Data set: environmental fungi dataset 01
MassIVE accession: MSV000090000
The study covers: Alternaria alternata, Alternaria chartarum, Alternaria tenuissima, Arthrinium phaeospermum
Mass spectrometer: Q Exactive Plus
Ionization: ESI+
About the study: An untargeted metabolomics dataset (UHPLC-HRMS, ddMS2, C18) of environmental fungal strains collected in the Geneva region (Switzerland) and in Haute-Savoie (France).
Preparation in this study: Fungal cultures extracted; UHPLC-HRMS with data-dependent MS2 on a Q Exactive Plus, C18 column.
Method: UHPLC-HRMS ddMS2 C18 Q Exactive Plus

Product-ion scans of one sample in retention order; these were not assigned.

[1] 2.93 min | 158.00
strong (>30%): 97.0081 125.0028
medium (5-30%): 78.9977 106.9924
weak (<5%): 60.9871 111.0237 121.0081 139.0183 148.0185 158.0030

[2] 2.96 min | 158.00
strong (>30%): 97.0081 125.0027
medium (5-30%): 78.9977 106.9924
weak (<5%): 60.9873 111.0238 121.0077 139.0182 148.0184 158.0029

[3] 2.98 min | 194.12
strong (>30%): 135.0442 194.1177
medium (5-30%): 58.0660 107.0496 170.9731
weak (<5%): 82.9338 137.0599 141.9705 142.9784 147.9571 149.0602

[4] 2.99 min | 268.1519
strong (>30%): 141.0524
medium (5-30%): 136.0620 268.1519
weak (<5%): 180.1173 191.9939

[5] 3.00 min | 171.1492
strong (>30%): 72.0452 89.0716 171.1493
medium (5-30%): 55.0551 83.0863 97.0083 148.0184
weak (<5%): 69.0706 88.9530 107.0861 126.9559 129.0701 130.0080 144.9661

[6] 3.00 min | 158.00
strong (>30%): 97.0082 125.0028
medium (5-30%): 78.9978 106.9924 139.0182
weak (<5%): 60.9871 111.0237 120.0238 121.0081 130.0078 148.0185 158.0029

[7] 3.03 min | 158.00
strong (>30%): 97.0081 125.0028
medium (5-30%): 78.9977 106.9924 139.0182
weak (<5%): 60.9871 111.0234 121.0076 130.0081 148.0188 158.0027

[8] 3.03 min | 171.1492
strong (>30%): 72.0452 89.0716 171.1492
medium (5-30%): 55.0551 83.0863 97.0082 148.0186
weak (<5%): 53.9398 69.0705 126.9557 128.9509 130.0079 144.9659 147.9638

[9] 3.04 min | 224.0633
strong (>30%): 155.9746 177.9564 200.9725 224.0643
medium (5-30%): 93.0706 96.9382 102.9484 114.9483 132.9587 156.9829 165.0547 174.9926 208.0335 210.0111

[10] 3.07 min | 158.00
strong (>30%): 97.0082 125.0028
medium (5-30%): 78.9977 106.9924
weak (<5%): 60.9872 111.0238 121.0081 139.0183 148.0189 158.0030

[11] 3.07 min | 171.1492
strong (>30%): 72.0452 89.0716 171.1493
medium (5-30%): 55.0551 83.0862 97.0083 148.0185
weak (<5%): 69.0707 88.9530 120.0240 126.9558 130.0081 144.9659 146.9614

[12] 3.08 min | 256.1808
strong (>30%): 182.0793 228.0844
medium (5-30%): 59.9581 77.0843 82.0117 171.0554 181.0755

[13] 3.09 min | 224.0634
strong (>30%): 155.9748 177.9568 200.9725 224.0642
medium (5-30%): 91.0580 93.0707 96.9379 114.9484 132.9588 156.9827 165.0543 174.9928 208.0333 210.0119

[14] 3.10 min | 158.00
strong (>30%): 97.0082 125.0028
medium (5-30%): 78.9977 106.9924
weak (<5%): 60.9873 111.0237 120.0240 121.0080 130.0081 139.0182 148.0185 158.0030

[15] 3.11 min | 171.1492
strong (>30%): 72.0452 89.0716 171.1493
medium (5-30%): 55.0551 83.0862 97.0082 148.0185
weak (<5%): 69.0706 88.9529 120.0238 126.9556 130.0080 144.9661 147.9633

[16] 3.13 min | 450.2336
strong (>30%): 155.0703 433.2071 450.2333
medium (5-30%): 55.0551 83.0498 111.0444 113.0601 173.0802 217.1074 389.1814
weak (<5%): 99.0448 101.0603 127.0754 129.0552

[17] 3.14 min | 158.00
strong (>30%): 97.0082 125.0028
medium (5-30%): 78.9977 106.9924 139.0183
weak (<5%): 60.9872 111.0235 121.0078 130.0080 148.0187 152.9973 158.0029

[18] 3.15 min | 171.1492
strong (>30%): 72.0452 89.0716 171.1493
medium (5-30%): 55.0551 83.0862 97.0081 148.0185
weak (<5%): 69.0706 93.0703 120.0237 121.9502 126.9557 130.0078 144.9662

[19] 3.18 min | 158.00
strong (>30%): 97.0082 125.0028
medium (5-30%): 78.9977 106.9924
weak (<5%): 60.9872 102.0919 111.0235 121.0080 130.0082 139.0183 148.0186 158.0029

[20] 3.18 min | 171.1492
strong (>30%): 72.0452 89.0715 171.1493
medium (5-30%): 55.0551 83.0862 97.0080 148.0186
weak (<5%): 69.0705 88.9530 120.0237 126.9558 130.0079 144.9662 146.9617

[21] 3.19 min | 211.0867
strong (>30%): 211.0867
medium (5-30%): 169.0761 193.0762
weak (<5%): 56.0502 81.0704 86.0970 95.0859 129.0697 167.0607 185.0710

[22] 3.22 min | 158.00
strong (>30%): 97.0082 125.0028
medium (5-30%): 78.9978 106.9924
weak (<5%): 60.9872 111.0239 121.0079 139.0182 148.0186 158.0028

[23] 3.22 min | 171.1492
strong (>30%): 72.0452 89.0716 171.1494
medium (5-30%): 55.0552 83.0862 97.0081 148.0185
weak (<5%): 53.9398 69.0706 88.9531 120.0239 126.9557 130.0081 144.9666

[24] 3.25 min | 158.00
strong (>30%): 97.0081 125.0027
medium (5-30%): 78.9977 106.9924
weak (<5%): 60.9872 102.0918 111.0236 121.0078 139.0182 148.0186 158.0028

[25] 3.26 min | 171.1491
strong (>30%): 72.0452 89.0715 171.1492
medium (5-30%): 55.0551 83.0862 97.0081 148.0182
weak (<5%): 53.9398 69.0705 88.9530 120.0237 126.9553 130.0080 144.9660

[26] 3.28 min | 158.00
strong (>30%): 97.0082 125.0028
medium (5-30%): 78.9977 102.0918 106.9924
weak (<5%): 57.0707 60.9874 111.0238 121.0078 139.0182 148.0186 158.0028

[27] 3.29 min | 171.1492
strong (>30%): 72.0452 89.0716 171.1493
medium (5-30%): 55.0551 83.0862 97.0083 148.0185
weak (<5%): 53.9400 69.0707 88.9531 120.0238 126.9557 130.0079 144.9660

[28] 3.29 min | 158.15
strong (>30%): 97.0082 125.0028
medium (5-30%): 57.0708 78.9977 102.0919 106.9924 139.0182
weak (<5%): 60.9872 111.0236 121.0079 148.0186

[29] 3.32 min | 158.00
strong (>30%): 97.0082 125.0028
medium (5-30%): 57.0708 78.9978 102.0919 106.9924
weak (<5%): 60.9873 95.0497 111.0238 121.0079 130.0081 139.0182 148.0185 158.0028

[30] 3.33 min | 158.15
strong (>30%): 97.0082 125.0028
medium (5-30%): 57.0707 78.9977 102.0918 106.9924
weak (<5%): 60.9871 95.0498 111.0237 120.0239 121.0078 139.0182 148.0187

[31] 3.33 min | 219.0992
strong (>30%): 219.0992
medium (5-30%): 95.0500 113.9641 121.1024 141.0006 141.9595 159.9703 161.1330
weak (<5%): 67.0550 81.0705 87.9220

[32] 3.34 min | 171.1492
strong (>30%): 72.0451 89.0716 171.1493
medium (5-30%): 55.0551 83.0862 97.0083 148.0187
weak (<5%): 53.9398 69.0705 120.0238 126.9555 129.9520 130.0082 144.9662

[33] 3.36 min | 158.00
strong (>30%): 97.0082 125.0028
medium (5-30%): 78.9978 102.0919 106.9924 139.0182
weak (<5%): 57.0708 60.9874 111.0238 121.0077 130.0083 148.0186 158.0031

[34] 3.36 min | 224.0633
strong (>30%): 155.9749 177.9566 200.9725 210.0123 224.0644
medium (5-30%): 93.0702 96.9380 102.9486 114.9485 132.9587 156.9828 165.0548 174.9930 208.0331

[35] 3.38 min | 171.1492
strong (>30%): 72.0452 89.0716 171.1494
medium (5-30%): 55.0551 83.0862 97.0081 148.0189
weak (<5%): 53.9399 69.0707 88.9534 120.0239 126.9558 130.0082 144.9661

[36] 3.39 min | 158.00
strong (>30%): 97.0082 125.0028
medium (5-30%): 78.9978 102.0919 106.9924 139.0183
weak (<5%): 57.0708 60.9872 111.0236 121.0079 148.0187 158.0028

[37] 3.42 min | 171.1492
strong (>30%): 72.0452 89.0716 171.1493
medium (5-30%): 55.0552 83.0863 97.0082 148.0187
weak (<5%): 53.9398 69.0708 88.9529 107.0861 120.0239 126.9555 144.9662

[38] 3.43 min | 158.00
strong (>30%): 97.0082 125.0028
medium (5-30%): 78.9977 106.9924 139.0183
weak (<5%): 57.0707 60.9872 102.0918 111.0237 120.0238 121.0081 130.0078 148.0188 158.0032

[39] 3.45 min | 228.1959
strong (>30%): 67.0551 81.0705 83.0864 95.0862 109.1017 175.1483 193.1594
medium (5-30%): 55.0551 69.0708 97.1018 100.1126 163.9405 181.9510 228.1965

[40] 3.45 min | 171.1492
strong (>30%): 72.0452 89.0716 171.1494
medium (5-30%): 55.0551 83.0862 97.0081 148.0184
weak (<5%): 69.0709 88.9530 120.0237 126.9555 130.0081 144.9664 147.9646

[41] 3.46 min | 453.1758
strong (>30%): 149.0235 155.0706 453.1754
medium (5-30%): 83.0496 193.0499 237.0759 409.1483
weak (<5%): 55.0550 99.0444 111.0445 113.0600 133.0289 255.0865 281.1028

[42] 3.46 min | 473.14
strong (>30%): 149.0235 473.1445
medium (5-30%): 65.0393 121.0288 193.0497 341.0654 359.0765 385.0916 429.1185
weak (<5%): 133.0287 139.0388 147.0442 175.0393 385.1375

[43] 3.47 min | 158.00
strong (>30%): 97.0082 125.0028
medium (5-30%): 78.9978 106.9924
weak (<5%): 57.0708 60.9872 102.0919 111.0236 121.0082 139.0183 148.0186 158.0029

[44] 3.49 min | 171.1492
strong (>30%): 72.0452 89.0716 171.1493
medium (5-30%): 55.0551 83.0862 97.0084 148.0189
weak (<5%): 53.9398 69.0707 88.9532 121.9502 126.9555 130.0080 144.9662

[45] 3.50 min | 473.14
strong (>30%): 149.0235 473.1447
medium (5-30%): 193.0501 385.0921 429.1194
weak (<5%): 65.0394 139.0389 242.7591 359.0776 404.3435 429.1684

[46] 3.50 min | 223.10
strong (>30%): 149.0235 177.0548
medium (5-30%): 73.0476 91.0581 207.0323 209.0116
weak (<5%): 121.0287 191.0008 192.9802

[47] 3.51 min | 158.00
strong (>30%): 97.0082 125.0028
medium (5-30%): 78.9977 106.9924 139.0182
weak (<5%): 57.0708 60.9872 102.0919 111.0237 120.0243 121.0079 148.0187 158.0030

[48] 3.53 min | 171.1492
strong (>30%): 72.0452 89.0716 171.1493
medium (5-30%): 55.0551 83.0863 97.0081 148.0187
weak (<5%): 69.0706 88.9531 120.0239 126.9554 130.0082 135.1168 144.9662

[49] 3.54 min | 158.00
strong (>30%): 97.0082 125.0028
medium (5-30%): 78.9977 106.9924
weak (<5%): 60.9872 102.0919 111.0237 120.0239 121.0078 139.0183 148.0187 158.0029

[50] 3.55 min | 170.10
strong (>30%): 128.9510 146.9614 170.0964
medium (5-30%): 55.9353 88.9691 92.0501 93.0578 146.9804
weak (<5%): 70.9584 105.9554 114.9718 123.9657 128.9711 148.9772

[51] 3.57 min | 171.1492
strong (>30%): 72.0452 89.0716 171.1493
medium (5-30%): 55.0552 83.0862 97.0082 148.0186
weak (<5%): 69.0707 78.9978 88.9530 93.0581 120.0242 130.0082 144.9660

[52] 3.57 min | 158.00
strong (>30%): 97.0081 125.0027
medium (5-30%): 78.9977 106.9924
weak (<5%): 57.0708 60.9875 102.0918 111.0237 121.0079 130.0083 139.0184 148.0185 158.0029

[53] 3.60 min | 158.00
strong (>30%): 97.0082 125.0028
medium (5-30%): 78.9977 106.9924 139.0183
weak (<5%): 57.0708 60.9872 102.0919 111.0237 120.0238 121.0078 148.0185 158.0028

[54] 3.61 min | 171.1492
strong (>30%): 72.0452 89.0716 171.1493
medium (5-30%): 55.0551 83.0862 97.0081 148.0186
weak (<5%): 53.9399 69.0707 88.9531 120.0238 126.9557 130.0080 144.9660

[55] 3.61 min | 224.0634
strong (>30%): 155.9749 156.9828 177.9562 200.9725 224.0643
medium (5-30%): 93.0702 96.9382 114.9482 132.9589 137.9644 150.0268 165.0545 174.9932 210.0116

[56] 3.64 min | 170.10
strong (>30%): 128.9510 146.9615 170.0965
medium (5-30%): 55.9353 88.9692 92.0501 93.0578 146.9806
weak (<5%): 70.9584 87.9450 105.9554 114.9715 128.9713 160.9772

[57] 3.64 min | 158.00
strong (>30%): 97.0082 125.0028
medium (5-30%): 78.9977 106.9924
weak (<5%): 60.9875 102.0918 111.0236 120.0240 121.0081 130.0080 139.0182 148.0187 158.0030

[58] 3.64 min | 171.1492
strong (>30%): 72.0452 89.0716 171.1493
medium (5-30%): 55.0552 83.0863 97.0082 148.0185
weak (<5%): 53.9398 69.0706 88.9529 126.9557 130.0084 144.9662 153.1272

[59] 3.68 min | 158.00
strong (>30%): 97.0082 125.0029
medium (5-30%): 78.9978 106.9925 139.0183
weak (<5%): 60.9873 102.0918 111.0236 121.0080 130.0081 148.0187 158.0031

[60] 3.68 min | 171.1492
strong (>30%): 72.0452 89.0716 171.1494
medium (5-30%): 55.0551 83.0863 97.0082 148.0187
weak (<5%): 69.0706 88.9527 120.0236 126.9556 130.0083 144.9661 147.9647

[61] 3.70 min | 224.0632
strong (>30%): 155.9748 156.9827 177.9565 200.9725 224.0645
medium (5-30%): 93.0706 96.9381 102.9485 114.9488 132.9589 165.0544 174.9929 208.0327 210.0117

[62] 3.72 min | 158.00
strong (>30%): 97.0082 125.0028
medium (5-30%): 78.9978 106.9925 139.0183
weak (<5%): 60.9872 102.0917 111.0237 120.0237 121.0082 130.0082 148.0188 158.0031

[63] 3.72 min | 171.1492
strong (>30%): 72.0452 89.0716 171.1493
medium (5-30%): 55.0552 83.0862 97.0082 148.0186
weak (<5%): 69.0706 93.0580 94.0612 120.0241 126.9558 130.0082 144.9662

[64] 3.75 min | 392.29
strong (>30%): 149.0236 150.0269
medium (5-30%): 57.0708 71.0864 167.0341 168.0372
weak (<5%): 58.0740 72.0897 113.1331 121.0290 279.1586 280.1631

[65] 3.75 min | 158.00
strong (>30%): 97.0082 125.0029
medium (5-30%): 78.9978 106.9925 139.0183
weak (<5%): 60.9872 102.0919 111.0239 120.0238 121.0080 148.0186 158.0030

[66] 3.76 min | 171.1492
strong (>30%): 72.0452 89.0716 171.1493
medium (5-30%): 55.0551 83.0863 97.0083 148.0188
weak (<5%): 53.9399 69.0706 78.9974 120.0242 126.9555 130.0082 144.9658

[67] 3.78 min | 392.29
strong (>30%): 149.0236 150.0268
medium (5-30%): 57.0708 71.0863 72.0897 167.0340 168.0379
weak (<5%): 58.0742 65.0395 113.1330 114.1364 121.0288 122.0320 280.1625

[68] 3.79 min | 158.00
strong (>30%): 97.0082 125.0028
medium (5-30%): 78.9978 106.9925 139.0182
weak (<5%): 60.9873 102.0918 111.0238 121.0080 148.0187 158.0034

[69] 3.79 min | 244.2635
strong (>30%): 244.2638
medium (5-30%): 57.0708 62.0609 71.0864
weak (<5%): 85.1018 86.0968

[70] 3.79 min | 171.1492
strong (>30%): 72.0452 89.0716 171.1493
medium (5-30%): 55.0552 83.0862 97.0081 148.0187
weak (<5%): 69.0707 88.9532 120.0238 128.9509 129.9529 130.0083 144.9666

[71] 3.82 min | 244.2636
strong (>30%): 244.2638
medium (5-30%): 57.0708 62.0609 71.0864 85.1018

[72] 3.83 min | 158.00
strong (>30%): 97.0082 125.0028
medium (5-30%): 78.9978 106.9925
weak (<5%): 60.9873 95.0497 102.0920 111.0235 120.0239 121.0079 130.0083 139.0183 148.0188 158.0031

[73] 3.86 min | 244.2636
strong (>30%): 244.2638
medium (5-30%): 57.0708 62.0609 71.0864
weak (<5%): 85.1021 226.2514

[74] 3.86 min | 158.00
strong (>30%): 97.0082 125.0028
medium (5-30%): 78.9978 106.9925 139.0183
weak (<5%): 60.9871 102.0917 111.0238 121.0079 148.0186 158.0032

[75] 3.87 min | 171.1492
strong (>30%): 72.0452 89.0716 171.1493
medium (5-30%): 55.0552 83.0862 97.0082 148.0189
weak (<5%): 67.0817 69.0707 88.9529 120.0236 126.9558 130.0084 144.9662

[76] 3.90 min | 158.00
strong (>30%): 97.0082 125.0029
medium (5-30%): 78.9978 106.9925
weak (<5%): 60.9872 102.0919 111.0237 121.0083 130.0081 139.0184 148.0187 158.0033

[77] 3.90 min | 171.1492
strong (>30%): 72.0452 89.0716 171.1494
medium (5-30%): 55.0552 83.0863 97.0083 148.0186
weak (<5%): 67.0811 69.0706 107.0860 126.9554 130.0080 144.9663 147.9633

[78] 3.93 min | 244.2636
strong (>30%): 244.2637
medium (5-30%): 57.0708 62.0609 71.0864
weak (<5%): 85.1017

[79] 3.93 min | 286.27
strong (>30%): 86.0607 268.2637
medium (5-30%): 57.0708 71.0862 100.0761
weak (<5%): 58.0659 85.1017 104.0712 193.9471 195.8479

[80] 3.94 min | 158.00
strong (>30%): 97.0082 125.0028
medium (5-30%): 78.9977 106.9924 139.0184
weak (<5%): 60.9875 102.0919 111.0237 120.0239 121.0079 130.0081 148.0188 158.0033

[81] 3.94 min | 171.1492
strong (>30%): 72.0452 89.0716 171.1493
medium (5-30%): 55.0551 83.0863 97.0081 148.0187
weak (<5%): 53.9400 69.0706 88.9533 126.9557 130.0083 144.9659 147.9634

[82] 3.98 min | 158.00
strong (>30%): 97.0082 125.0028
medium (5-30%): 78.9978 106.9925
weak (<5%): 60.9872 102.0919 111.0240 121.0080 130.0082 139.0183 148.0186 158.0030

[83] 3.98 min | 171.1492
strong (>30%): 72.0452 89.0716 171.1493
medium (5-30%): 55.0551 69.0707 83.0862 97.0082 148.0184
weak (<5%): 88.9531 93.0531 93.0580 126.9557 130.0079 144.9661

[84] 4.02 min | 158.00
strong (>30%): 97.0082 125.0028
medium (5-30%): 78.9978 106.9924 139.0184
weak (<5%): 60.9871 102.0917 111.0237 115.9645 120.0240 121.0079 130.0086 148.0186 158.0031

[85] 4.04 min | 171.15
strong (>30%): 72.0452 89.0716 171.1493
medium (5-30%): 55.0552 83.0863 97.0083 148.0184
weak (<5%): 69.0707 88.9532 93.0580 94.0612 126.9554 130.0080 144.9663

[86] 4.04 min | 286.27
strong (>30%): 268.2637
medium (5-30%): 57.0709 58.0660 86.0608 100.0763
weak (<5%): 66.9230 70.0659 71.0864 72.0816

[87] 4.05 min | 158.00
strong (>30%): 97.0082 125.0028
medium (5-30%): 78.9978 106.9924 139.0184
weak (<5%): 60.9875 102.0919 111.0236 120.0239 121.0076 130.0081 148.0185 158.0033

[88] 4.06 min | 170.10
strong (>30%): 170.0966
medium (5-30%): 92.0502 93.0579 128.9511 146.9616
weak (<5%): 55.9353 65.0395 70.9586 88.9691 113.9642 114.9718 128.9711 146.9804 153.0699

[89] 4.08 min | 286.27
strong (>30%): 268.2636
medium (5-30%): 86.0608 100.0763
weak (<5%): 56.0503 57.0707 58.0659 66.9215 70.0657 104.0708 118.0869 213.8805 250.7365 262.8940 276.1261

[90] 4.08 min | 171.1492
strong (>30%): 72.0452 89.0716 171.1493
medium (5-30%): 55.0551 83.0863 148.0184
weak (<5%): 53.9399 69.0706 93.0581 94.0614 97.0081 120.0236 126.9556 130.0080

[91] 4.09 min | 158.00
strong (>30%): 97.0082 125.0028
medium (5-30%): 78.9978 106.9925 139.0184
weak (<5%): 60.9875 102.0919 111.0240 121.0082 130.0083 143.0132 148.0188 158.0029
